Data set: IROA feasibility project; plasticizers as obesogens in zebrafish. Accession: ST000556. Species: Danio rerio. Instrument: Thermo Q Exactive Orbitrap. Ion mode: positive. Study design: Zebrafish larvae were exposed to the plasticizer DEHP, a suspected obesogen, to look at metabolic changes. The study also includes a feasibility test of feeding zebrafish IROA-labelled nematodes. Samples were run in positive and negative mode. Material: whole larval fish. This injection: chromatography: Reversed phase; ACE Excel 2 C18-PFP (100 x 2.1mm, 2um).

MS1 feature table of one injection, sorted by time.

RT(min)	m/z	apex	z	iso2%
7.39	380.051	2.4e5	1	-
7.39	167.526	2.3e5	2	-
7.39	196.026	1.7e5	2	-
7.39	88.076	1.1e5	-	-
7.39	180.051	9.8e4	2	-
7.39	334.055	6.8e4	-	-
7.39	190.036	6.8e4	2	-
7.39	199.128	5.2e4	-	-
7.39	232.154	4.4e4	-	-
7.39	219.075	4.2e4	-	-
7.39	341.155	4.1e4	-	-
7.39	340.062	4.1e4	-	-
7.39	218.066	3.8e4	-	-
7.39	591.192	3.7e4	-	-
7.40	201.620	1.0e5	-	-
7.40	197.612	4.2e4	-	-
7.40	108.518	4.1e4	-	-
7.40	83.536	8.9e4	-	-
7.41	302.195	9.2e4	1	-
7.41	222.148	1.1e5	1	-
7.42	74.060	1.5e5	-	-
7.42	73.532	6.2e4	-	-
7.42	198.120	5.8e4	2	-
7.42	102.060	4.8e4	-	-
7.42	70.514	4.8e4	-	-
7.42	93.024	3.6e4	-	-
7.43	83.536	9.7e4	-	-
7.43	130.509	3.8e4	-	-
7.44	126.057	4.7e4	-	-
7.45	153.088	4.3e4	-	-
7.45	314.179	5.8e4	-	-
7.46	319.136	4.3e4	-	-
7.46	77.999	7.3e4	-	-
7.46	90.549	1.0e5	-	-
7.47	96.526	5.6e4	-	-
7.49	223.108	1.3e5	1	-
7.49	244.129	7.5e4	-	-
7.49	228.095	4.5e4	-	-
7.49	385.171	4.1e4	-	-
7.49	171.005	3.9e4	-	-
7.49	271.151	3.6e4	-	-
7.50	83.037	7.8e4	-	-
7.50	73.532	5.9e4	-	-
7.50	152.947	5.4e4	-	-
7.50	90.503	1.0e5	-	-
7.50	123.049	6.2e4	-	-
7.50	299.146	4.7e4	-	-
7.51	136.112	4.9e4	-	-
7.51	170.081	5.9e4	-	-
7.52	197.078	7.0e4	-	-
7.52	186.019	5.6e4	-	-
7.52	218.984	5.3e4	-	-
7.52	102.006	5.0e4	-	-
7.52	213.114	4.4e4	-	-
7.52	157.086	3.9e4	-	-
7.53	131.106	1.3e5	1	-
7.53	94.546	5.9e4	-	-
7.53	70.514	5.2e4	-	-
7.53	239.125	5.5e4	-	-
7.53	99.044	3.8e4	-	-
7.54	349.183	1.3e5	1	-
7.54	327.200	1.1e5	1	-
7.54	171.065	9.2e4	-	-
7.54	159.065	7.2e4	-	-
7.54	77.999	6.8e4	-	-
7.54	125.059	6.1e4	-	-
7.54	361.233	5.7e4	2	-
7.55	150.121	8.4e4	-	-
7.55	244.129	2.2e5	-	-
7.55	302.177	5.0e4	2	-
7.55	220.116	1.3e5	1	-
7.55	138.122	1.1e5	-	-
7.55	236.110	9.5e4	1	-
7.56	228.133	2.3e5	-	-
7.56	102.061	4.7e4	-	-
7.56	132.102	4.4e4	-	-
7.56	116.107	5.7e4	-	-
7.56	313.162	4.4e4	-	-
7.56	142.164	4.0e4	-	-
7.57	90.055	4.7e4	-	-
7.57	294.083	2.5e5	1	-
7.57	194.175	1.2e5	-	-
7.57	117.091	1.1e5	-	-
7.57	95.044	6.7e4	-	-
7.57	196.037	5.3e4	-	-
7.57	151.086	4.3e4	-	-
7.58	123.554	7.6e4	-	-
7.58	83.037	6.4e4	-	-
7.59	102.006	4.6e4	-	-
7.59	215.125	8.3e4	-	-
7.59	166.144	8.2e4	-	-
7.59	187.126	6.5e4	-	-
7.59	103.032	6.6e4	-	-
7.59	243.182	5.3e4	-	-
7.59	230.150	5.2e4	-	-
7.59	135.062	3.8e4	-	-
7.60	82.022	1.6e5	-	-
7.60	83.537	8.5e4	-	-
7.60	127.076	3.6e4	-	-
7.60	91.528	3.6e4	-	-
7.61	73.065	1.3e5	-	-
7.61	204.122	8.5e4	-	-
7.61	83.037	8.1e4	-	-
7.61	109.065	4.5e4	-	-
7.61	187.097	3.9e4	-	-
7.61	209.078	1.6e5	1	-
7.61	154.052	4.1e4	2	-
7.61	130.522	3.6e4	-	-
7.62	102.532	1.1e5	-	-
7.62	73.532	6.8e4	-	-
7.62	111.522	5.5e4	-	-
7.62	90.506	9.1e4	-	-
7.63	91.524	1.1e5	-	-
7.63	195.099	4.9e4	-	-
7.63	90.549	9.5e4	-	-
7.63	264.141	7.9e4	-	-
7.63	119.013	5.8e4	-	-
7.63	70.514	4.4e4	-	-
7.63	90.507	6.8e4	-	-
7.63	121.076	3.7e4	-	-
7.64	225.109	5.5e4	-	-
7.64	99.557	3.9e4	-	-
7.64	198.710	1.8e5	-	-
7.64	313.163	1.4e5	-	-
7.64	99.504	4.7e4	-	-
7.64	76.030	1.3e5	-	-
7.65	395.410	1.2e5	-	-
7.65	144.048	8.5e4	-	-
7.65	461.188	6.6e4	-	-
7.65	81.014	6.3e4	-	-
7.65	133.084	6.1e4	-	-
7.65	135.100	6.1e4	-	-
7.65	195.993	5.5e4	-	-
7.65	246.073	2.8e5	-	-
7.65	117.057	2.0e5	-	-
7.65	132.809	1.8e5	-	-
7.65	292.067	1.8e5	-	-
7.65	416.228	1.3e5	-	-
7.65	164.561	1.0e5	-	-
7.65	145.554	7.6e4	-	-
7.65	193.143	7.2e4	-	-
7.65	119.071	3.1e5	-	-
7.65	153.054	3.0e5	2	-
7.65	163.095	2.8e5	-	-
7.65	168.571	2.4e5	-	-
7.65	147.099	2.2e5	-	-
7.65	75.030	1.9e5	-	-
7.65	124.084	1.7e5	-	-
7.65	200.104	1.7e5	-	-
7.65	146.091	1.6e5	-	-
7.65	224.111	1.5e5	-	-
7.65	422.237	1.4e5	-	-
7.65	453.242	1.2e5	-	-
7.65	445.223	1.2e5	-	-
7.65	229.092	1.1e5	-	-
7.65	168.121	9.7e4	-	-
7.65	469.206	7.8e4	-	-
7.65	173.079	7.6e4	-	-
7.65	676.312	4.3e4	-	-
7.66	76.030	2.8e5	-	-
7.66	415.224	2.8e5	-	-
7.66	89.507	2.5e5	-	-
7.66	430.259	2.3e5	-	-
7.66	148.057	2.2e5	-	-
7.66	181.097	1.8e5	-	-
7.66	227.080	1.7e5	-	-
7.66	138.092	1.2e5	-	-
7.66	152.098	1.1e5	-	-
7.66	154.087	9.7e4	-	-
7.66	229.090	8.0e4	-	-
7.66	363.161	7.9e4	-	-
7.66	95.044	7.7e4	-	-
7.66	117.066	4.0e4	-	-
7.66	153.105	2.6e5	-	-
7.66	197.101	2.1e5	-	-
7.66	108.536	1.9e5	-	-
7.66	260.098	1.6e5	-	-
7.66	235.106	1.4e5	-	-
7.66	248.122	1.1e5	-	-
7.66	420.223	7.6e4	-	-
7.66	358.205	6.9e4	-	-
7.66	232.129	2.4e5	-	-
7.66	227.129	1.8e5	-	-
7.66	82.022	1.2e5	-	-
7.66	79.520	1.0e5	-	-
7.66	140.107	6.7e4	-	-
7.66	183.140	6.5e4	-	-
7.67	268.127	1.1e5	-	-
7.67	108.518	6.8e4	-	-
7.67	117.091	3.8e4	-	-
7.67	113.036	1.1e5	-	-
7.67	156.561	6.7e4	-	-
7.67	168.093	9.1e4	-	-
7.67	100.529	8.6e4	-	-
7.67	77.999	8.1e4	-	-
7.67	84.057	4.7e4	-	-
7.68	236.111	6.6e4	-	-
7.68	299.146	5.7e4	-	-
7.68	285.130	5.3e4	-	-
7.68	91.542	5.1e4	-	-
